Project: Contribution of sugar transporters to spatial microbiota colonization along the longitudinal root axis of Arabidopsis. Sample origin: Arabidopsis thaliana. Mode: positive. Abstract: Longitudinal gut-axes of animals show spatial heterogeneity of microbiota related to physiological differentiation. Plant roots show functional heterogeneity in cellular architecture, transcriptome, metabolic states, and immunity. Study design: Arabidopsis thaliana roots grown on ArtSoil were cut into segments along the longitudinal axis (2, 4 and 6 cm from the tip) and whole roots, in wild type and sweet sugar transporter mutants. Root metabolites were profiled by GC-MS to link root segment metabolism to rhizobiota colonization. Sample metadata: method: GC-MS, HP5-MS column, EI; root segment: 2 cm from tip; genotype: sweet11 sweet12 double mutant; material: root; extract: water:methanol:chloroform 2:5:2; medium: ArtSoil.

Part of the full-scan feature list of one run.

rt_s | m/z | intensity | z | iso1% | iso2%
760 | 159.1 | 7.3e3 | 1 | 21 | 14
760 | 217.1 | 6.0e3 | - | - | -
760 | 115.0 | 4.7e3 | - | - | -
760 | 215.1 | 4.2e3 | - | - | -
760 | 333.1 | 4.1e3 | 1 | 26 | -
760 | 348.2 | 3.9e3 | 1 | 35 | 18
760 | 243.0 | 3.6e3 | - | - | -
760 | 128.0 | 3.4e3 | - | - | -
760 | 144.0 | 2.9e3 | - | - | -
760 | 172.0 | 2.6e3 | - | - | -
760 | 221.0 | 1.8e3 | - | - | -
760 | 174.0 | 1.6e3 | - | - | -
760 | 104.0 | 1.3e3 | - | - | -
760 | 158.0 | 1.3e3 | - | - | -
760 | 216.1 | 2.9e3 | - | - | -
760 | 305.1 | 2.6e3 | 1 | 24 | -
760 | 214.1 | 2.2e3 | - | - | -
760 | 408.2 | 1.8e3 | 1 | 44 | -
760 | 316.1 | 1.6e3 | 1 | 33 | 21
760 | 336.1 | 1.4e3 | - | - | -
760 | 173.0 | 1.1e3 | - | - | -
761 | 271.0 | 3.9e3 | 1 | 25 | -
761 | 451.0 | 1.5e3 | 1 | 31 | 24
764 | 244.0 | 1.1e3 | - | - | -
765 | 174.1 | 3.5e3 | - | - | -
765 | 255.1 | 1.2e3 | - | - | -
767 | 231.0 | 1.3e3 | - | - | -
767 | 197.0 | 2.1e3 | - | - | -
767 | 212.0 | 1.3e3 | - | - | -
769 | 276.1 | 1.6e3 | - | - | -
769 | 262.1 | 1.1e3 | - | - | -
769 | 104.0 | 1.5e3 | - | - | -
769 | 205.0 | 2.3e3 | - | - | -
769 | 277.1 | 2.0e3 | - | - | -
769 | 233.0 | 1.3e3 | - | - | -
769 | 307.1 | 8.0e3 | 1 | 32 | 14
769 | 189.0 | 3.5e3 | - | - | -
769 | 190.0 | 1.1e3 | - | - | -
769 | 218.1 | 3.0e3 | - | - | -
769 | 66.9 | 1.8e3 | - | - | -
769 | 169.0 | 1.5e3 | - | - | -
770 | 303.0 | 1.6e3 | 1 | 28 | 29
770 | 187.1 | 1.4e3 | - | - | -
770 | 416.1 | 1.3e3 | 1 | 36 | -
770 | 204.0 | 2.4e3 | - | - | -
771 | 74.0 | 8.3e3 | - | - | -
771 | 157.1 | 8.2e3 | - | - | -
771 | 83.0 | 7.3e3 | - | - | -
771 | 90.0 | 6.6e3 | - | - | -
771 | 116.0 | 5.9e3 | - | - | -
771 | 172.1 | 2.3e3 | - | - | -
771 | 160.0 | 2.1e3 | - | - | -
771 | 142.0 | 2.0e3 | - | - | -
771 | 113.0 | 1.9e3 | - | - | -
771 | 144.0 | 1.8e3 | - | - | -
771 | 140.9 | 1.1e3 | - | - | -
772 | 84.0 | 8.7e3 | - | - | -
772 | 158.0 | 6.5e3 | - | - | -
772 | 229.1 | 6.2e3 | - | - | -
772 | 275.1 | 4.4e3 | - | - | -
772 | 230.1 | 2.9e3 | - | - | -
772 | 139.0 | 2.5e3 | - | - | -
772 | 140.0 | 2.2e3 | - | - | -
772 | 231.0 | 1.3e3 | - | - | -
772 | 145.0 | 2.9e3 | - | - | -
772 | 243.1 | 2.0e3 | - | - | -
772 | 61.0 | 2.0e3 | - | - | -
772 | 258.0 | 1.9e3 | - | - | -
772 | 257.0 | 1.9e3 | - | - | -
772 | 186.0 | 1.7e3 | - | - | -
772 | 185.0 | 1.6e3 | - | - | -
772 | 158.9 | 1.6e3 | - | - | -
773 | 220.0 | 1.4e3 | - | - | -
773 | 170.1 | 1.4e3 | - | - | -
774 | 181.0 | 1.8e3 | 1 | 23 | -
774 | 224.0 | 1.2e3 | - | - | -
774 | 255.0 | 1.2e3 | - | - | -
774 | 128.0 | 6.2e3 | - | - | -
774 | 85.0 | 4.0e3 | - | - | -
774 | 166.0 | 2.6e3 | - | - | -
774 | 98.0 | 2.1e3 | - | - | -
774 | 109.0 | 1.9e3 | - | - | -
774 | 216.0 | 1.3e3 | - | - | -
774 | 232.1 | 2.5e3 | - | - | -
774 | 279.1 | 2.3e3 | 1 | 22 | -
774 | 183.0 | 1.4e3 | - | - | -
774 | 188.0 | 1.3e3 | - | - | -
774 | 211.0 | 1.2e3 | - | - | -
774 | 165.0 | 2.6e3 | - | - | -
774 | 205.1 | 1.5e3 | - | - | -
775 | 129.0 | 6.7e3 | - | - | -
775 | 221.1 | 5.5e3 | 1 | 24 | 16
775 | 299.0 | 1.1e3 | - | - | -
775 | 219.0 | 1.8e3 | - | - | -
775 | 273.1 | 1.2e3 | - | - | -
775 | 306.1 | 2.2e3 | - | - | -
775 | 261.1 | 2.0e3 | - | - | -
775 | 288.1 | 2.0e3 | - | - | -
775 | 171.0 | 2.0e3 | - | - | -
775 | 271.0 | 1.2e3 | - | - | -
